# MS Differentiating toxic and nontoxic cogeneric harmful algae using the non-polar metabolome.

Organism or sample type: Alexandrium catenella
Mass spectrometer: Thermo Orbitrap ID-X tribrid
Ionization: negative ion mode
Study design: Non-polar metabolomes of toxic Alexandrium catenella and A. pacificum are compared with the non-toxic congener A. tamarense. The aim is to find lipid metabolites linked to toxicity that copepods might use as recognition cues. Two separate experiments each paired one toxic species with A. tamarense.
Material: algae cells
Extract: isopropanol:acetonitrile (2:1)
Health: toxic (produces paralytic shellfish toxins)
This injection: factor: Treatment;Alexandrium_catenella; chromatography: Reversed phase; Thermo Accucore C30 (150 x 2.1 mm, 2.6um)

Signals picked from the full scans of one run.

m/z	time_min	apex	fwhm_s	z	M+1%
1147.546	5.81	8.4e4	6	-	-
910.596	5.82	2.0e5	5	1	43
1197.543	5.82	8.5e4	6	-	-
724.519	5.82	2.0e5	4	1	47
173.436	5.82	1.5e5	7	-	-
212.911	5.82	1.3e5	32	-	-
1906.050	5.82	1.1e5	4	1	139
1231.718	5.82	8.8e4	6	-	-
678.529	5.83	2.1e5	3	1	52
749.499	5.85	2.5e5	6	1	48
368.999	5.85	9.9e4	13	-	-
1020.676	5.86	1.3e5	6	1	90
970.528	5.86	1.1e5	10	-	-
801.574	5.87	1.6e5	6	1	56
840.310	5.87	1.0e5	2	-	-
230.986	5.87	8.5e4	20	-	-
680.515	5.88	1.6e5	5	-	-
1662.873	5.88	1.4e5	4	1	109
397.889	5.88	1.0e5	19	-	-
987.561	5.89	2.8e5	4	1	50
1045.679	5.89	1.4e5	16	-	-
969.524	5.89	1.2e5	6	-	-
242.987	5.89	1.0e5	13	-	-
843.584	5.89	1.0e5	4	-	-
551.517	5.90	2.0e5	6	-	-
156.981	5.90	1.6e5	7	-	-
1086.518	5.90	1.4e5	4	1	75
593.082	5.90	1.1e5	19	-	-
977.710	5.90	8.7e4	8	1	55
159.975	5.91	4.1e5	7	-	-
226.995	5.91	9.3e4	17	-	-
836.313	5.91	8.5e4	4	-	-
415.001	5.91	8.4e4	38	-	-
999.697	5.92	2.9e5	8	1	65
1059.715	5.92	1.1e5	6	1	83
316.948	5.92	1.1e5	10	-	-
465.018	5.92	1.0e5	22	-	-
417.017	5.92	8.6e4	41	-	-
351.008	5.92	8.4e4	7	-	-
811.594	5.93	2.7e5	5	1	57
1765.951	5.93	1.5e5	13	-	-
1101.803	5.93	8.5e4	6	-	-
1346.750	5.94	4.7e5	5	1	73
707.527	5.94	1.8e5	4	1	27
883.523	5.94	1.4e5	5	1	57
192.989	5.94	1.3e5	22	-	-
1368.731	5.94	1.8e5	5	1	106
912.503	5.95	1.5e5	4	-	-
1100.799	5.95	1.2e5	6	-	-
320.998	5.95	9.2e4	14	-	-
510.462	5.95	8.8e4	7	-	-
997.555	5.96	3.7e5	4	1	79
1027.566	5.97	1.8e5	4	1	61
709.562	5.97	1.3e5	6	1	47
1025.713	5.97	1.2e5	7	1	73
509.459	5.98	2.8e5	6	-	-
1071.682	5.98	2.5e5	4	1	63
373.010	5.98	1.8e5	23	-	-
469.030	5.98	1.2e5	21	-	-
977.490	5.98	9.5e4	6	1	89
735.578	5.99	1.0e5	5	1	44
973.680	5.99	1.0e5	6	1	59
1041.704	6.01	1.5e5	11	-	-
284.997	6.01	8.7e4	13	-	-
667.515	6.02	3.5e5	5	1	60
467.014	6.02	8.8e4	23	-	-
831.636	6.03	1.2e5	4	-	-
998.577	6.04	5.0e5	6	1	44
1109.554	6.04	2.1e5	5	1	95
1946.153	6.04	2.1e5	4	1	150
308.998	6.07	1.8e5	23	-	-
419.032	6.07	9.9e4	23	-	-
440.998	6.07	8.8e4	22	-	-
248.961	6.08	2.6e5	18	-	-
401.005	6.08	9.9e4	18	-	-
345.104	6.09	1.7e5	14	-	-
1147.713	6.09	1.3e5	8	1	95
194.989	6.09	9.5e4	14	-	-
351.008	6.09	8.8e4	9	-	-
341.004	6.10	1.7e5	23	-	-
241.011	6.10	1.0e5	23	-	-
226.995	6.10	8.4e4	6	-	-
299.099	6.11	3.6e5	15	-	-
293.176	6.11	2.2e5	21	-	-
777.565	6.11	1.8e5	5	1	61
455.014	6.11	1.4e5	23	-	-
368.999	6.12	9.7e4	8	-	-
539.517	6.12	9.1e4	3	-	-
719.547	6.13	2.9e5	4	1	66
883.667	6.13	8.4e4	2	-	-
602.528	6.14	2.4e5	4	1	35
1579.133	6.14	1.9e5	6	-	-
749.499	6.14	8.9e4	4	-	-
945.647	6.15	4.8e5	12	1	62
1063.564	6.15	3.7e5	4	1	75
1580.136	6.15	2.9e5	4	1	58
723.535	6.15	2.4e5	8	1	43
919.631	6.15	1.6e5	12	1	81
1313.945	6.15	9.7e4	4	-	-
681.512	6.15	9.3e4	6	-	-
